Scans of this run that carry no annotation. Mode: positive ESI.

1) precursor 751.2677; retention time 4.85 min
85.0775 14
89.0612 14
103.0761 19
103.0881 36
111.0457 14
149.0723 11
155.0703 45
158.1196 12
173.0832 19
193.0992 6
217.1100 20
219.0795 15
251.0840 15
361.1228 15
751.2675 999

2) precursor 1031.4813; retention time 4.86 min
83.0506 67
111.0445 169
149.0710 138
155.0724 999
156.0736 75
173.0809 386
175.0503 61
193.0972 198
213.1022 127
217.1106 348
259.1077 268
261.1335 63
365.1704 167
384.1210 76
389.1886 84
433.2068 200
581.2723 83
649.3062 64

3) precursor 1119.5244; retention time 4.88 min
83.0497 58
111.0443 156
129.0549 55
149.0710 141
155.0702 999
156.0758 82
173.0807 285
175.0871 64
193.0971 206
213.1057 94
217.1069 362
259.1075 269
261.1334 102
365.1700 143
389.1803 76
433.2065 156
581.2690 55
649.3082 93

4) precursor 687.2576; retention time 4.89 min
83.0497 18
85.0766 11
110.0617 9
111.0456 49
127.0768 10
129.0563 14
155.0702 235
156.0757 12
171.0648 9
173.0809 60
194.0815 19
217.1069 65
256.1219 9
300.1438 18
344.1306 20
605.2803 13
644.2881 10
687.2619 999

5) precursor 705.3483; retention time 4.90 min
83.0497 56
84.0449 46
111.0443 147
127.0756 42
129.0547 41
155.0702 999
156.0735 90
173.0808 257
174.0840 23
199.0965 31
217.1069 318
218.1103 33
261.1329 28
389.1802 45
433.2070 36
605.2804 56
649.3060 335
650.3095 141

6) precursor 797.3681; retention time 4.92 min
83.0497 81
111.0443 221
149.0710 108
155.0702 999
156.0734 87
173.0808 227
193.0971 167
213.1020 79
217.1069 237
231.1126 167
241.0968 82
259.1075 545
260.1107 90
303.1337 148
365.1701 92
433.2064 79
475.2067 79
797.3690 166

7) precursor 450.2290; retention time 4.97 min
83.0497 45
111.0443 128
127.0754 33
129.0549 43
155.0702 999
156.0736 97
173.0809 273
174.0841 26
199.0961 27
217.1069 239
218.1102 32
261.1330 36
345.1548 23
389.1810 108
390.1842 26
433.2067 798
434.2100 224
435.2120 32

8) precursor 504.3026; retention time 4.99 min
87.0446 25
95.0174 24
103.0757 999
104.0791 56
115.0770 31
135.0472 24
147.0471 57
147.1015 262
155.0702 52
159.1015 32
167.0554 23
181.0715 55
191.0761 48
207.0866 126
208.0910 24
251.1127 90
263.1128 34
344.1303 79

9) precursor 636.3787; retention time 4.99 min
87.0445 29
89.0602 48
95.0164 39
103.0758 999
104.0791 53
115.0756 40
117.0913 33
133.0859 31
147.0472 144
147.1015 278
155.0701 34
159.1015 38
181.0711 34
191.0733 55
207.0867 55
235.0994 31
251.1127 55
263.1131 28

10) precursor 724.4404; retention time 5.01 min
87.0446 48
89.0612 77
95.0163 46
103.0757 999
104.0803 48
111.0457 41
115.0757 46
117.0927 49
147.0472 120
147.1015 287
155.0702 222
159.1015 45
173.0809 60
191.0733 60
207.0899 50
217.1104 61
344.1304 58
649.3083 45

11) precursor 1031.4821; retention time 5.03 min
111.0443 245
149.0710 141
155.0702 999
156.0738 82
173.0809 437
175.0504 63
193.0972 206
213.1018 101
217.1070 401
231.1129 80
259.1076 401
261.1330 70
303.1335 96
365.1707 214
389.1803 100
433.2064 192
581.2694 73
649.3070 64

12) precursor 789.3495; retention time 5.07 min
83.0505 8
89.0610 7
103.0769 33
111.0445 34
129.0563 20
142.0989 9
142.1349 9
147.1035 9
149.0726 9
155.0703 102
156.0751 9
158.1193 9
173.0811 43
217.1109 33
251.0824 8
473.2159 7
671.2952 7
789.3499 999

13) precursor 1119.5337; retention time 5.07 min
83.0497 69
111.0457 182
149.0711 127
155.0703 999
156.0759 97
173.0808 300
193.0971 170
213.1055 67
217.1070 316
231.1165 66
259.1077 340
261.1375 82
303.1335 60
365.1709 176
389.1802 57
433.2068 168
581.2706 62
649.3074 100

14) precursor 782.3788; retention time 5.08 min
83.0506 74
99.0457 88
101.0612 84
103.0770 95
111.0457 223
114.0930 57
129.0549 72
155.0702 999
156.0759 59
173.0809 350
217.1106 367
261.1338 86
271.1226 57
389.1807 119
433.2072 258
649.3060 114
693.3358 103
765.3549 71

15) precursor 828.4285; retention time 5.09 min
83.0506 42
101.0613 568
111.0445 169
129.0564 45
155.0702 999
156.0740 79
163.0990 49
173.0809 253
217.1069 418
218.1143 44
261.1333 96
317.1588 146
389.1808 59
433.2065 354
434.2108 86
533.2578 53
649.3078 145
650.3226 49

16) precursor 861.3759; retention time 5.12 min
107.0705 78
111.0443 212
149.0709 349
155.0702 999
156.0735 90
173.0809 264
175.0868 89
193.0971 302
217.1069 325
219.0763 442
241.0968 87
259.1075 297
281.1132 69
303.1335 88
365.1703 311
433.2066 131
581.2703 74
861.3747 104

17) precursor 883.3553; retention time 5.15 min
83.0497 25
111.0443 74
127.0771 16
129.0548 22
155.0702 439
156.0736 35
173.0808 186
174.0870 17
217.1069 164
261.1377 32
389.1795 55
433.2065 114
434.2104 20
649.3077 34
709.3187 22
735.2986 19
865.4256 16
883.3571 999

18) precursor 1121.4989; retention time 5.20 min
111.0452 6
155.0702 40
156.0747 6
173.0822 7
217.1092 6
257.0901 8
468.3801 6
473.2091 17
543.2504 7
590.1596 5
671.3052 7
689.2994 14
726.2596 5
817.3513 8
818.3696 5
975.4708 6
1061.6819 5
1121.4972 999

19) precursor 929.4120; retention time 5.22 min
83.0497 61
107.0706 40
111.0443 172
129.0547 52
155.0701 999
156.0734 87
173.0808 298
217.1069 374
219.0762 424
220.0795 52
261.1329 75
263.1023 42
281.1128 58
325.1391 45
389.1803 60
433.2065 157
435.1743 45
649.3060 65

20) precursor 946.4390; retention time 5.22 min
83.0497 53
111.0443 174
129.0547 48
155.0702 999
156.0735 86
173.0808 297
217.1069 415
219.0762 450
220.0795 51
261.1330 92
281.1129 81
325.1390 49
389.1803 66
433.2066 208
434.2100 49
435.1736 56
649.3058 104
929.4119 77

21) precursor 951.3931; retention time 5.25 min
111.0459 23
114.0930 19
149.0728 7
155.0702 64
158.1192 10
173.0829 20
193.0988 8
217.1092 8
259.1101 6
377.0944 10
433.2124 6
694.8785 5
902.1764 8
907.4223 7
908.4137 15
951.3940 999

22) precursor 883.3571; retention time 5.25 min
103.0769 20
111.0458 28
129.0561 7
149.0728 14
155.0703 184
173.0835 53
217.1107 50
219.0788 7
261.1363 14
389.1862 9
433.2090 29
434.2175 7
475.2076 7
709.3312 19
710.3230 7
717.2984 19
735.3107 10
883.3574 999

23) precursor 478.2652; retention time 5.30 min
83.0506 100
101.0601 555
103.0767 97
111.0457 206
127.0755 506
128.0802 75
129.0565 82
153.1151 60
155.0703 999
156.0758 119
173.0833 255
217.1070 412
255.1267 69
261.1372 67
299.1527 38
317.1644 75
343.1793 66
433.2061 472

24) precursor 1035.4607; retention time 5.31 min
103.0764 34
117.9308 22
118.8962 23
133.0874 21
155.0723 141
173.0830 25
192.1206 22
549.1786 26
760.3923 26
881.0714 25
1035.4617 999

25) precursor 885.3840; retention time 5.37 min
83.0497 70
111.0457 176
129.0549 50
155.0702 999
156.0736 78
173.0810 315
199.0968 49
217.1070 333
219.0763 436
220.0797 51
261.1333 84
281.1136 62
325.1393 62
389.1798 107
433.2075 114
435.1746 54
605.2800 49
885.3867 50

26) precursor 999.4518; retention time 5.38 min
83.0505 72
111.0443 370
129.0564 134
149.0710 122
155.0702 999
156.0759 85
173.0833 455
175.0519 57
185.0809 141
193.0995 97
217.1074 401
229.1099 62
259.1078 302
261.1384 73
365.1786 104
401.1809 186
433.2081 138
833.3956 92

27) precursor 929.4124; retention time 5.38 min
83.0497 60
107.0706 50
111.0443 191
155.0702 999
156.0736 83
173.0808 294
217.1069 381
218.1101 43
219.0763 470
220.0795 55
261.1330 86
281.1128 74
325.1391 70
389.1801 58
433.2066 188
434.2100 43
435.1740 56
649.3059 80

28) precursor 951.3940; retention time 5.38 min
155.0725 9
543.2518 5
759.3417 7
777.3478 7
907.4041 25
908.4036 10
951.3936 999

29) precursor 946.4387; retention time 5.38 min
107.0706 52
111.0443 175
155.0702 999
156.0735 81
173.0808 303
217.1069 442
218.1102 48
219.0762 491
220.0795 57
261.1329 102
281.1129 89
325.1391 73
389.1803 79
433.2065 236
434.2097 55
435.1742 67
649.3059 116
929.4116 69

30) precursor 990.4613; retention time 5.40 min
83.0498 67
111.0457 175
129.0564 69
155.0702 999
156.0737 101
173.0810 286
217.1069 406
219.0764 482
261.1330 131
281.1131 107
325.1387 69
389.1805 68
433.2067 228
435.1744 76
526.2114 112
526.7134 83
649.3063 86
929.4101 70

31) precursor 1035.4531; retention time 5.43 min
103.0769 22
111.0457 33
129.0560 26
153.1151 20
154.1360 105
155.0702 307
161.1627 23
171.1265 83
171.1621 47
173.0832 104
217.1109 111
219.0799 85
261.1354 26
433.2204 28
560.2711 26
1035.4501 999

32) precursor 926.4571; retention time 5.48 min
83.0497 60
111.0443 146
127.0755 45
129.0547 36
155.0702 999
156.0735 90
173.0808 231
199.0965 30
217.1069 251
218.1104 28
261.1329 31
389.1803 54
433.2067 72
821.3806 27
865.4054 179
866.4087 100
867.4125 22
909.4310 26

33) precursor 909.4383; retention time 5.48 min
83.0497 59
89.1078 28
101.0601 22
111.0443 147
127.0754 40
129.0547 44
155.0702 999
156.0735 83
173.0808 255
199.0964 30
217.1069 260
218.1103 30
261.1330 58
389.1803 63
433.2065 85
865.4053 74
866.4099 44
909.4326 39

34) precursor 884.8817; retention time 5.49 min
83.0497 80
111.0443 161
127.0754 50
155.0702 999
156.0735 304
157.0751 87
173.0807 189
174.0841 68
217.1068 181
218.1102 82
251.0798 105
273.0641 68
430.1668 51
452.1800 556
452.6816 310
453.1825 118
867.4111 247
868.4144 85

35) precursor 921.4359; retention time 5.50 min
83.0506 50
84.0450 40
111.0443 122
127.0770 38
129.0548 40
155.0702 999
156.0735 66
173.0808 255
199.0967 27
217.1068 292
218.1140 29
261.1334 33
389.1805 72
433.2067 101
821.3779 46
865.4055 188
866.4075 114
867.4117 25

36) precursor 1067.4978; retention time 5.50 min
83.0497 103
101.0612 64
111.0443 364
129.0547 155
155.0702 999
156.0736 77
173.0808 433
174.0869 47
185.0807 92
217.1069 361
229.1108 71
261.1334 67
389.1801 75
401.1801 254
402.1826 51
433.2066 146
617.2804 61
649.3064 61

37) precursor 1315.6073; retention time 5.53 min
83.0497 67
111.0443 160
127.0755 44
129.0547 48
155.0701 999
156.0734 71
173.0807 303
217.1068 268
251.0798 48
261.1327 56
273.0642 33
389.1802 87
430.1662 50
433.2065 134
452.1798 668
452.6815 179
605.2797 32
649.3063 80

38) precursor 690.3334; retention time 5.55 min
83.0497 85
89.0603 44
103.0769 98
111.0457 235
127.0757 48
129.0548 87
155.0702 999
156.0735 114
173.0808 395
174.0869 48
175.0864 53
208.1017 42
217.1069 360
218.1103 55
219.0763 41
261.1328 84
389.1806 75
433.2056 116

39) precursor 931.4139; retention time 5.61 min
83.0504 8
89.0607 8
103.0769 25
111.0458 30
114.0927 20
149.0722 9
155.0702 187
156.0735 44
158.1192 11
173.0808 60
217.1076 43
218.1120 21
219.0797 37
220.0826 10
261.1359 8
433.2092 15
499.2217 8
931.4137 999

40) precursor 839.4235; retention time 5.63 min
83.0497 53
85.0654 33
111.0443 151
127.0756 35
129.0547 53
129.0911 405
155.0703 999
156.0737 92
158.1176 32
173.0809 308
217.1070 359
218.1104 40
261.1332 85
345.1900 65
389.1804 82
433.2067 207
434.2099 53
649.3063 62

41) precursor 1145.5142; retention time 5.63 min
83.0497 68
111.0443 165
127.0754 43
129.0546 49
155.0702 999
156.0735 75
173.0808 264
217.1069 303
219.0762 339
220.0795 41
261.1329 65
263.1023 38
281.1129 38
325.1387 44
389.1800 56
433.2066 118
435.1747 39
649.3059 60

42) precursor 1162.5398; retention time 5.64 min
83.0497 56
111.0443 164
127.0754 37
129.0548 50
155.0702 999
156.0735 74
173.0808 275
199.0963 36
217.1070 328
219.0763 359
220.0796 37
261.1331 68
263.1024 41
281.1131 46
325.1390 38
389.1805 58
433.2068 132
649.3058 69

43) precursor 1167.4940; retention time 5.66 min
111.0454 12
111.0929 10
114.0925 18
118.8861 9
119.1241 8
155.0724 86
158.1197 58
173.0825 9
219.0786 14
224.1098 10
349.0588 9
421.3066 11
443.0610 10
473.2028 13
925.2023 12
1167.4926 999

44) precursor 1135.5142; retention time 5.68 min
103.0764 11
155.0721 24
175.9357 5
285.0157 7
399.1657 6
543.2458 6
615.2631 8
831.3699 6
860.9798 7
905.4097 8
1005.7369 6
1074.0488 6
1074.2729 7
1135.5133 999

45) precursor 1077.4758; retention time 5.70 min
111.0457 227
149.0710 274
155.0702 999
156.0759 78
173.0811 273
175.0869 86
193.0974 267
217.1069 347
219.0764 322
231.1168 84
241.0970 68
259.1074 324
261.1336 74
303.1335 78
323.1142 100
365.1711 221
433.2065 131
581.2690 71

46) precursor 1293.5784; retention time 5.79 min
83.0498 62
111.0444 207
149.0709 266
155.0702 999
156.0736 75
173.0810 264
175.0504 71
175.0867 67
193.0972 219
213.1056 78
217.1070 297
219.0763 287
241.0967 65
259.1078 281
303.1337 63
323.1192 58
365.1706 141
433.2059 108

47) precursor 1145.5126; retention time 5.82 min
83.0497 63
111.0443 160
129.0547 47
155.0702 999
156.0735 80
173.0808 271
199.0964 39
217.1069 328
218.1102 38
219.0763 367
220.0795 41
261.1330 72
281.1129 52
325.1391 65
389.1802 63
433.2065 140
435.1750 46
649.3063 66

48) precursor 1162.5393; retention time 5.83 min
83.0497 58
111.0443 169
127.0754 37
129.0547 44
155.0702 999
156.0735 76
173.0808 271
217.1069 334
219.0763 397
220.0795 44
261.1330 78
263.1024 40
281.1129 60
325.1390 62
389.1803 59
433.2067 164
435.1748 56
649.3063 93

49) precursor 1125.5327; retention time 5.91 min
83.0497 69
89.1078 24
101.0601 24
111.0443 153
113.0599 22
127.0754 43
129.0547 48
137.0597 24
155.0701 999
156.0734 78
173.0807 228
199.0963 35
217.1068 217
218.1102 22
261.1331 48
389.1799 48
433.2062 60
1081.5038 22

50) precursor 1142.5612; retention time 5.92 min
83.0497 57
111.0443 139
127.0755 36
129.0547 41
155.0702 999
156.0734 79
173.0808 255
199.0963 35
217.1069 247
218.1101 24
261.1330 44
389.1802 55
433.2068 74
649.3070 26
1081.5048 55
1082.5071 37
1125.5305 24

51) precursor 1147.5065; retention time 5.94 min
83.0503 26
103.0766 14
111.0458 76
113.0609 12
129.0560 13
130.1350 19
155.0702 333
156.0759 69
173.0833 67
174.0855 13
217.1103 88
219.0798 49
389.1906 15
433.2151 14
1147.5122 999

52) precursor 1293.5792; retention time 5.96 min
83.0498 65
111.0443 215
149.0710 254
155.0702 999
156.0758 79
173.0808 248
175.0872 75
193.0972 228
213.1022 70
217.1069 293
219.0763 295
231.1127 74
241.0968 63
259.1075 325
261.1333 70
303.1340 83
365.1703 194
433.2067 113

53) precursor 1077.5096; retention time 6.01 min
89.0607 6
103.0770 31
111.0455 17
149.0721 6
155.0704 62
156.0750 5
173.0836 16
193.0981 5
217.1108 17
219.0795 7
297.3033 8
433.2141 7
473.2097 7
557.2667 8
689.3097 5
759.3499 6
843.4106 7
1077.5073 999

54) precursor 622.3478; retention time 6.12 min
89.0611 105
95.0163 57
103.0757 999
104.0802 51
133.0859 72
147.0471 117
147.1015 272
155.0702 130
173.0809 51
191.0734 52
217.1070 49
225.0427 67
237.0790 112
253.1643 56
255.0896 60
281.1050 41
285.0093 102
397.2116 35

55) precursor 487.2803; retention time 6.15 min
83.0861 44
103.0757 37
123.0806 999
124.0838 87
163.1115 22
175.0501 112
193.0607 538
194.0642 56
297.1229 145
298.1263 31
315.1335 312
316.1367 61
371.1964 47
411.2275 324
412.2306 106

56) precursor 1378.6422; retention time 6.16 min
83.0497 62
111.0443 155
127.0754 42
129.0547 48
155.0702 999
156.0735 77
173.0808 269
199.0963 38
217.1069 311
219.0762 326
261.1331 65
263.1023 38
281.1126 39
325.1391 62
389.1802 60
433.2065 131
435.1753 44
649.3057 61

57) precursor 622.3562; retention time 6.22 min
89.0612 211
103.0757 866
111.0443 150
129.0911 786
133.0860 153
147.0474 97
147.1036 213
155.0724 999
156.0739 93
173.0808 146
217.1106 206
253.1644 174
268.9789 84
285.0096 72
345.1900 62
397.2112 109
561.2903 407
562.2955 133

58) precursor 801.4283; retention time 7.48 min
87.0455 7
91.0587 7
95.0174 12
103.0757 151
104.0791 11
111.0456 7
133.0861 16
147.0491 10
147.1015 34
155.0701 22
173.0810 9
217.1067 8
281.2471 20
285.0140 6
801.4269 999

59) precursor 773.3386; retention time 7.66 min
87.0447 8
89.0611 28
91.0579 13
95.0173 15
103.0757 197
104.0802 13
111.0444 9
133.0877 16
147.0472 18
147.1035 39
155.0702 22
173.0834 9
217.1102 8
301.0593 18
302.0651 23
303.0629 26
359.0276 8
773.3406 999

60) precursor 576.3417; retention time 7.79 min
89.0602 44
103.0757 999
104.0790 56
115.0756 32
133.0861 24
147.0472 43
147.1015 285
159.1015 37
163.0600 22
181.0709 66
191.0731 31
207.0866 157
221.0839 33
239.0947 168
240.0953 36
251.1126 110
263.1121 37
576.3411 56

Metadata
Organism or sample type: Homo sapiens
Acquired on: Q Exactive
Study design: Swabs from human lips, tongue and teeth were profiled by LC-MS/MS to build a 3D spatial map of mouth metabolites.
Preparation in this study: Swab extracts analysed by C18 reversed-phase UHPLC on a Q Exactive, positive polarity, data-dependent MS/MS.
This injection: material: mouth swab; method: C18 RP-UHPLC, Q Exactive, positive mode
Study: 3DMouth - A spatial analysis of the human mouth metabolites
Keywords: Human, Swab, Mouth, Teeth
